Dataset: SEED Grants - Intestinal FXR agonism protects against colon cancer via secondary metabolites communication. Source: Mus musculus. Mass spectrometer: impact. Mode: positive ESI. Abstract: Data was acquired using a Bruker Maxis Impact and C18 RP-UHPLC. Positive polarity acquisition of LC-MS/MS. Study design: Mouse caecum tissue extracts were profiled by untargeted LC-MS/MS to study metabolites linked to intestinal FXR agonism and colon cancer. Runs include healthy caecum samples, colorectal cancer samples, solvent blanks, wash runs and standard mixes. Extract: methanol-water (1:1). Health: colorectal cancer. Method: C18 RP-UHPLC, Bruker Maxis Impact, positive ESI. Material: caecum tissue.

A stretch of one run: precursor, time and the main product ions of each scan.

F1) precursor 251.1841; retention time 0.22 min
strong (>30%): 158.926 176.937 194.948
medium (5-30%): 84.962 137.040 140.916 148.984 166.955 186.920 199.034 206.963 214.912 232.924 234.958

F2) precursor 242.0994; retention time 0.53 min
strong (>30%): 240.101
medium (5-30%): 127.049 129.069 143.975 152.074 155.003 157.063 168.082 180.063 194.071 196.111 212.072 212.101 231.081

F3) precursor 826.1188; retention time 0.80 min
strong (>30%): 188.069 622.029
medium (5-30%): 205.095 623.029
weak (<5%): 146.059 189.072 624.035

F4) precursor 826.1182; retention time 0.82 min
strong (>30%): 188.070 622.029
medium (5-30%): 205.096 623.033
weak (<5%): 146.060 189.072 540.008 624.041

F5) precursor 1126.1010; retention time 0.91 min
strong (>30%): 188.069 205.096 922.010
medium (5-30%): 189.069 206.103 227.076 249.060
weak (<5%): 146.062 198.108 228.077 542.558 644.584 667.831 923.017

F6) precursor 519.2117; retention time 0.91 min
strong (>30%): 146.057 188.069
medium (5-30%): 132.081 189.069 205.097 206.097 246.921 306.006
weak (<5%): 130.061 204.024 204.900 246.994 259.973 261.149

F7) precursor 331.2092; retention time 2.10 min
strong (>30%): 105.034 149.059
medium (5-30%): 101.071 105.069 150.057 159.092 170.058 175.015 183.015 188.072 234.029 247.092 329.188 331.213

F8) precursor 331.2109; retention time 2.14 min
strong (>30%): 105.035 149.059
medium (5-30%): 86.101 118.067 140.069 146.058 150.060 159.089 177.077 188.074 188.116 241.048 313.207 331.210

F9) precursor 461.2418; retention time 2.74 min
strong (>30%): 120.080 445.247
medium (5-30%): 110.076 129.106 158.096 169.060 175.119 189.087 201.084 217.079 233.163 234.166 274.102 388.231

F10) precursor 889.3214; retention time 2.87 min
strong (>30%): 246.155 417.124 849.342 849.843 874.425 875.429
medium (5-30%): 136.074 187.070 302.097 552.191 561.298 695.216 824.257 850.344

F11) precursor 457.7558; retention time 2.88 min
strong (>30%): 442.240
medium (5-30%): 118.086 169.108 183.113 195.079 197.103 228.136 229.119 299.221 327.214 370.257 425.213 443.245 444.246

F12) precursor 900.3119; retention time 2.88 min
strong (>30%): 246.155 849.346 849.848 860.332 860.835 861.335 874.427
medium (5-30%): 302.098 417.125 561.300 695.210 850.348 861.840 875.423

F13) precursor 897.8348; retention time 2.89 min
strong (>30%): 246.156 849.344 849.843 860.334 860.836 861.338 874.428
medium (5-30%): 302.095 417.125 552.192 561.299 580.191 850.341 875.432

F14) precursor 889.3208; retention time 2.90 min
strong (>30%): 246.156 417.125 849.341 849.839 874.427 875.432
medium (5-30%): 187.070 302.094 361.183 552.193 561.300 695.220 824.254 850.345

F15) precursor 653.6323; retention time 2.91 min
strong (>30%): 120.081 171.078 189.085 217.081 445.252 446.252 574.295
medium (5-30%): 129.101 158.092 173.057 175.119 243.144 257.163 622.027

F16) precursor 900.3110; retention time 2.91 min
strong (>30%): 175.116 217.081 244.129 246.155 318.130 346.125 618.322 774.408 790.888 791.875 849.339 860.329 860.838 861.340

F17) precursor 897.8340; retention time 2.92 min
strong (>30%): 217.081 231.096 300.123 318.126 346.124 445.250 562.197 618.317 661.329 662.332 774.405 790.878 791.384 889.913

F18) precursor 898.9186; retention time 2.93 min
strong (>30%): 898.918
medium (5-30%): 217.081 445.250 661.327
weak (<5%): 129.102 175.118 318.128 346.123 562.197 618.323 774.412 790.880 791.383 889.914

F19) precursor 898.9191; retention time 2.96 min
strong (>30%): 898.917
medium (5-30%): 129.102 217.081 244.129 445.252 562.197 661.327 774.408 790.887
weak (<5%): 318.129 346.123 618.323 791.384 889.915

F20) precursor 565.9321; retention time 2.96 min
strong (>30%): 120.081 129.102 175.117 189.087 217.080 445.251
medium (5-30%): 144.065 158.092 171.075 199.069 243.145 257.157 388.229 446.258

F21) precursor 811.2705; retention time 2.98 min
strong (>30%): 205.081 417.123 629.279 718.325 719.326
medium (5-30%): 136.075 187.070 302.098 314.134 383.157 401.165 552.194 580.186 695.214

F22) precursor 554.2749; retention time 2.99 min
strong (>30%): 120.081 159.075 187.070 445.249
medium (5-30%): 121.084 175.121 189.086 201.122 233.163 243.141 334.142 335.139 371.203 388.229

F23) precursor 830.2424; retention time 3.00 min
strong (>30%): 790.264 790.768
medium (5-30%): 159.075 187.070 205.080 302.099 417.125 718.326 782.283 782.786 791.266 791.768 793.276 793.778

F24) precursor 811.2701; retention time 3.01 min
strong (>30%): 187.070 205.081 314.134 401.166 417.124 629.277 718.325 719.329
medium (5-30%): 136.075 302.097 346.086 383.156 580.188 695.215

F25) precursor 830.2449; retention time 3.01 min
strong (>30%): 790.265 790.766 791.270
medium (5-30%): 159.076 187.071 205.080 302.097 417.126 718.326 754.746 782.279 791.770 793.271 793.772

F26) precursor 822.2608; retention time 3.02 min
strong (>30%): 159.075 187.070 205.081 302.098 401.166 417.125 629.280 718.325 719.328 740.307 782.282
medium (5-30%): 136.075 314.133 346.087

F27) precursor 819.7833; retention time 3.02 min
strong (>30%): 159.076 187.071 205.080 417.124 552.193 580.186 629.277 718.324 719.328
medium (5-30%): 302.098 401.163 695.215 782.282 782.784

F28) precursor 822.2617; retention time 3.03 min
strong (>30%): 159.076 187.069 205.080 417.122 629.274 695.211 718.323 740.309 782.281
medium (5-30%): 136.075 141.064 302.098 346.086 719.327

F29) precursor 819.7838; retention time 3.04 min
strong (>30%): 187.071 205.081 314.132 417.127 629.277 718.322 719.328
medium (5-30%): 141.065 159.075 302.097 401.166 740.302 782.279 782.782

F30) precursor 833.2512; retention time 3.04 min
strong (>30%): 790.266 790.766 791.268 793.270 793.775
medium (5-30%): 159.077 187.068 205.081 231.060 417.126 427.180 740.319 791.766 794.270

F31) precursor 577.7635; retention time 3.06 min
strong (>30%): 120.080 129.101 171.075 189.086 217.080
medium (5-30%): 145.096 203.103 226.118 231.102 244.128 283.139 300.118 430.188 513.227

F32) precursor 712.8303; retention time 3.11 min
strong (>30%): 129.102 175.107 203.101 231.097 232.128 271.139 289.148 505.224 660.283
medium (5-30%): 217.080 243.143 274.102 418.193 712.829

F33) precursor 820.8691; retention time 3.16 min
strong (>30%): 118.086 129.102 175.107 189.086 217.081 232.129 271.139 274.102 289.150 505.225 820.870
medium (5-30%): 120.081 172.071 418.193

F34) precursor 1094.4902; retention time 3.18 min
strong (>30%): 289.150 505.225 820.869 821.370 821.874
medium (5-30%): 172.069 175.104 189.085 217.084 232.127 274.103 418.190 822.381 1023.419

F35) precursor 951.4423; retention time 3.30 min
strong (>30%): 334.139 505.226 951.441
medium (5-30%): 120.081 187.069 274.103 289.150 418.192 447.224 534.255 618.310 645.289 663.298 777.339

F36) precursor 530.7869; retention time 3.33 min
strong (>30%): 175.118 530.789
medium (5-30%): 120.081 155.080 157.106 209.138 217.130 237.134 245.126 305.158 402.209 404.208 506.264 522.275

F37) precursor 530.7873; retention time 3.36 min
strong (>30%): 530.787
medium (5-30%): 112.088 120.079 155.080 157.108 175.119 217.132 245.131 371.208 402.213 419.235 521.779 522.275 522.780

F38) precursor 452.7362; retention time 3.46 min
strong (>30%): 195.113 263.138 408.234
medium (5-30%): 112.086 120.082 140.080 209.141 237.134 254.163 361.193 362.186 363.212 371.200 380.240

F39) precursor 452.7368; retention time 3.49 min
strong (>30%): 120.081 195.111 237.133 263.137 408.236
medium (5-30%): 112.089 157.105 192.112 209.137 252.131 361.183 363.215 371.204 380.239

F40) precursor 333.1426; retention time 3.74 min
strong (>30%): 105.033 149.059 331.208
medium (5-30%): 106.038 120.003 125.985 127.049 147.068 162.093 174.102 175.105 191.080 215.120 315.144

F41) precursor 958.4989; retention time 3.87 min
strong (>30%): 300.168 399.196 810.374 827.402 958.503
medium (5-30%): 493.200 510.238 511.209 528.243 530.291 600.280 659.330 714.313 828.402

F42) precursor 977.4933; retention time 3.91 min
strong (>30%): 272.171 371.238 541.346 619.841 620.348 669.407
medium (5-30%): 310.138 318.130 346.123 457.189 542.349 723.361 782.484 911.530

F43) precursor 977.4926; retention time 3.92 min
strong (>30%): 272.170 371.240 541.344 619.838 620.341 669.402
medium (5-30%): 171.112 189.090 255.145 318.129 346.127 457.191 782.481 911.532

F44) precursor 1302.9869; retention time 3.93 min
strong (>30%): 1302.985
weak (<5%): 175.121 255.146 272.174 1106.010 1220.950 1221.274 1221.635 1222.282 1222.659 1277.613 1278.095 1296.371 1297.669

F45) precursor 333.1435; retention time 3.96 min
strong (>30%): 105.035 149.059 331.208
medium (5-30%): 115.040 123.040 146.055 167.031 183.013 190.090 193.099 215.114 219.130 313.205 330.138

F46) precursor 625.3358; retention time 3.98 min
strong (>30%): 622.029 623.031
medium (5-30%): 477.988 540.006
weak (<5%): 393.970 413.974 415.968 455.987 475.994 541.009 558.014 625.335

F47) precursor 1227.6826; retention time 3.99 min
strong (>30%): 1227.682
medium (5-30%): 194.052 1222.671
weak (<5%): 644.008 658.224 663.938 698.399 814.396 843.791 930.633 965.460 973.662 1030.557 1222.320

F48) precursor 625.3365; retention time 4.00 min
strong (>30%): 622.028
medium (5-30%): 477.989 540.005 623.032
weak (<5%): 331.952 393.968 415.974 455.989 475.990 541.009 558.015

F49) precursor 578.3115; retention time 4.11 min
strong (>30%): 130.061 159.088 175.112 287.142 572.339
medium (5-30%): 120.080 160.090 170.058 221.122 224.060 226.080 286.106 397.144 506.264

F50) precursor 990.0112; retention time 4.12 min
strong (>30%): 990.011
medium (5-30%): 175.116
weak (<5%): 86.100 104.102 159.085 204.080 228.091 288.196 403.188 428.281 643.999 751.360 969.001 980.990

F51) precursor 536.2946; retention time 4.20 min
strong (>30%): 159.091 199.178
medium (5-30%): 132.100 170.057 172.070 183.108 187.084 227.175 272.177 288.135 299.097 300.167 316.123 430.172

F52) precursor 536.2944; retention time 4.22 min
strong (>30%): 86.097 159.091 199.178
medium (5-30%): 127.053 132.101 141.102 170.059 172.071 216.098 227.176 241.087 300.162 316.126 335.097

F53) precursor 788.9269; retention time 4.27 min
strong (>30%): 159.091 245.184 666.839 723.380 723.879 732.441 733.444
medium (5-30%): 172.071 203.100 286.113 506.270 619.352 667.340 724.379

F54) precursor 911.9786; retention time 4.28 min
strong (>30%): 159.090 172.071 228.095 245.184 286.112 659.334 789.389 845.416 845.932 846.430 846.930 902.966 903.470 911.981

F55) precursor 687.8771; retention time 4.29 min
strong (>30%): 159.091 245.185 287.149 304.175 400.234 502.348 530.344 531.350 622.336
medium (5-30%): 172.071 200.138 286.113 417.260 622.833

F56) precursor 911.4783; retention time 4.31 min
strong (>30%): 159.091 228.097 245.185 285.155 286.114 415.158 659.333 751.372 845.412 845.927 846.425 846.930 902.962 911.474

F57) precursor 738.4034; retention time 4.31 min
strong (>30%): 159.091 200.137 221.128 245.186 286.114 405.223 631.391 632.394 672.854 673.359
medium (5-30%): 388.200 559.292 603.397 616.314

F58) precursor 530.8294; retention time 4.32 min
strong (>30%): 86.096 120.081
medium (5-30%): 132.101 168.075 233.166 245.184 253.165 312.200 399.726 438.246 439.248 455.268 521.820 528.324

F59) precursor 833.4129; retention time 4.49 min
strong (>30%): 169.095 258.144 375.168 426.232 812.414
medium (5-30%): 131.084 216.096 240.133 317.139 386.166 481.238 499.253 598.324 683.374

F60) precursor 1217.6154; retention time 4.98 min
strong (>30%): 217.117 373.218 460.249 547.282 763.356 864.403 1140.545
medium (5-30%): 676.322 764.356 865.405 977.485 1107.038 1141.543 1211.587

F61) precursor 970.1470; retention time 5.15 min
strong (>30%): 120.080 258.144
medium (5-30%): 129.101 169.095 173.126 230.113 270.106 283.141 426.229 456.680 567.203 584.228 683.373 812.421

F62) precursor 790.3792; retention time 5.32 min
strong (>30%): 184.072 409.159
medium (5-30%): 121.066 147.076 157.058 191.998 201.121 207.116 372.194 387.178 407.232 459.819 704.367 787.916

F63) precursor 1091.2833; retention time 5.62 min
strong (>30%): 120.080 258.144 426.232 567.204 568.209
medium (5-30%): 129.102 213.086 230.113 270.108 355.127 549.192 683.371 812.417 1039.547

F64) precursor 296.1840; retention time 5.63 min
strong (>30%): 179.142
medium (5-30%): 119.083 123.079 133.101 137.064 180.145 193.120 213.116 240.117 253.141 255.217
weak (<5%): 131.083 165.054 210.132

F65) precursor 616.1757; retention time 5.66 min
strong (>30%): 557.162 616.175
medium (5-30%): 558.164
weak (<5%): 498.150 543.144 555.167 556.168 559.171 614.180

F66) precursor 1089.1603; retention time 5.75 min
strong (>30%): 120.080 258.144 270.106 355.123 426.232 567.204 568.205 812.420
medium (5-30%): 213.087 230.114 240.131 298.102 554.326 698.243

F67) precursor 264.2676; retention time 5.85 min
strong (>30%): 264.269
medium (5-30%): 80.072 82.066 82.903 121.068 136.927 141.072 145.064 171.081 192.101 213.976 219.153 226.940 262.247

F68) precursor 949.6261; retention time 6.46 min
strong (>30%): 184.072 496.339
medium (5-30%): 185.078 497.342 518.321
weak (<5%): 104.109 459.252 460.250 478.333 498.253 519.327 568.347

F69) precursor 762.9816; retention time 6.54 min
strong (>30%): 104.107 184.073 515.315 515.816 762.980
medium (5-30%): 313.272 459.250 478.330 479.335 485.777 486.280 496.341 516.318 518.322

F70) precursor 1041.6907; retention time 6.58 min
strong (>30%): 184.073 496.340 546.356
medium (5-30%): 104.107 459.249 478.332 485.267 497.343 518.322 519.326 522.356 544.337 547.359 1041.689

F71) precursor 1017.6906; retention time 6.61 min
strong (>30%): 184.072 496.340 522.356
medium (5-30%): 104.108 185.075 459.251 478.323 485.266 497.341 518.323 520.338 523.357 544.341 1017.690

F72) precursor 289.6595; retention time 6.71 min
strong (>30%): 104.108 124.999 184.074 214.938 216.978 256.003
medium (5-30%): 149.012 162.945 167.022 190.961 196.930 228.978 237.992 274.013

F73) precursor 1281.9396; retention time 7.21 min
strong (>30%): 184.074 524.373
medium (5-30%): 525.377 756.557 758.572 759.577 760.587 1281.937
weak (<5%): 104.108 185.076 506.363 757.559 761.591 1279.921

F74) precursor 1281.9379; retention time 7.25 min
strong (>30%): 184.073 524.375
medium (5-30%): 104.107 185.077 525.377 758.574 759.577 760.582 1281.935
weak (<5%): 506.359 526.378 756.562 761.592 780.560

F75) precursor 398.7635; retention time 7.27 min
strong (>30%): 319.196 337.206
medium (5-30%): 95.087 125.001 163.017 184.071 296.296 313.211 320.201 331.218 338.209 339.220 355.216 356.223

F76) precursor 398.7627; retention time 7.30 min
strong (>30%): 319.195 337.206
medium (5-30%): 125.000 163.015 181.027 184.074 296.295 311.292 313.208 320.199 331.215 338.210 339.220 355.218

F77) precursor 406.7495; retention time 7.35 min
strong (>30%): 125.001 163.015 184.074 189.006 319.194 335.166 337.206
medium (5-30%): 86.096 170.996 264.267 331.212 333.151 334.163 339.219

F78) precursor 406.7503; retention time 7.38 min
strong (>30%): 125.001 163.015 184.072 335.166 337.206
medium (5-30%): 181.026 185.010 189.006 243.064 319.190 333.152 334.174 336.171 351.167

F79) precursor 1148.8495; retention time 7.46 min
strong (>30%): 184.073 758.576 780.556
medium (5-30%): 597.488 598.493 721.478 722.486 759.575 760.581 781.559 782.563
weak (<5%): 146.980 185.077 783.567

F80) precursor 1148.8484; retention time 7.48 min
strong (>30%): 184.074 758.573 780.555
medium (5-30%): 146.983 575.510 597.490 598.496 721.486 722.492 759.574 760.586 781.559 782.567
weak (<5%): 185.077

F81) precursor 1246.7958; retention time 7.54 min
strong (>30%): 184.073 758.572
medium (5-30%): 759.575
weak (<5%): 185.076 760.587 780.552

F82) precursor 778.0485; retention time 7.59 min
strong (>30%): 146.982 575.506 597.487 721.482
medium (5-30%): 164.993 184.073 465.241 502.330 576.509 598.492 722.485
weak (<5%): 86.098 478.330 599.495

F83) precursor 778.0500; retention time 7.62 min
strong (>30%): 146.982 184.073 575.506 597.488 721.481
medium (5-30%): 164.993 465.238 478.331 502.333 576.510 598.493 722.485
weak (<5%): 263.238 778.042

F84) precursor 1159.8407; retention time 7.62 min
strong (>30%): 184.073 721.481 780.556 781.560
medium (5-30%): 146.983 502.336 575.511 597.492 598.495 722.484 778.051 782.561 1156.823 1157.335

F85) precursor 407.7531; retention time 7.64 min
strong (>30%): 86.097 163.015 181.024 184.074 185.012 189.007 333.150 334.170 335.169 337.207
medium (5-30%): 124.999 174.991 187.009 191.003

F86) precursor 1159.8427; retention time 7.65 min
strong (>30%): 184.073 721.482 780.554 781.558
medium (5-30%): 146.982 478.334 502.328 575.511 597.488 598.490 722.485 782.561 1156.825 1157.335

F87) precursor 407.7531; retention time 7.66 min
strong (>30%): 125.000 163.016 184.073 189.004 334.166 335.167 337.207 353.181
medium (5-30%): 164.019 170.997 174.989 181.024 203.019 333.154

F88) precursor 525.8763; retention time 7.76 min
strong (>30%): 184.074 337.205 478.331
medium (5-30%): 104.107 163.018 181.025 319.195 331.220 338.209 355.216 356.218 419.256 479.336 524.369

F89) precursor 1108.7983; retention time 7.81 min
strong (>30%): 780.555 781.557
medium (5-30%): 146.981 597.489 598.488 721.481 722.489 782.568
weak (<5%): 164.992 184.073 502.338 575.503 576.516 723.487

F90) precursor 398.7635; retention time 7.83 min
strong (>30%): 319.196 337.205
medium (5-30%): 86.096 124.999 163.014 184.075 185.074 216.979 295.196 296.294 313.207 331.212 338.210 355.217

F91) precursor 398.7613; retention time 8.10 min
strong (>30%): 319.194 337.206 338.209
medium (5-30%): 84.962 95.086 137.003 163.016 184.074 296.293 313.203 320.196 331.207 355.219
weak (<5%): 260.005
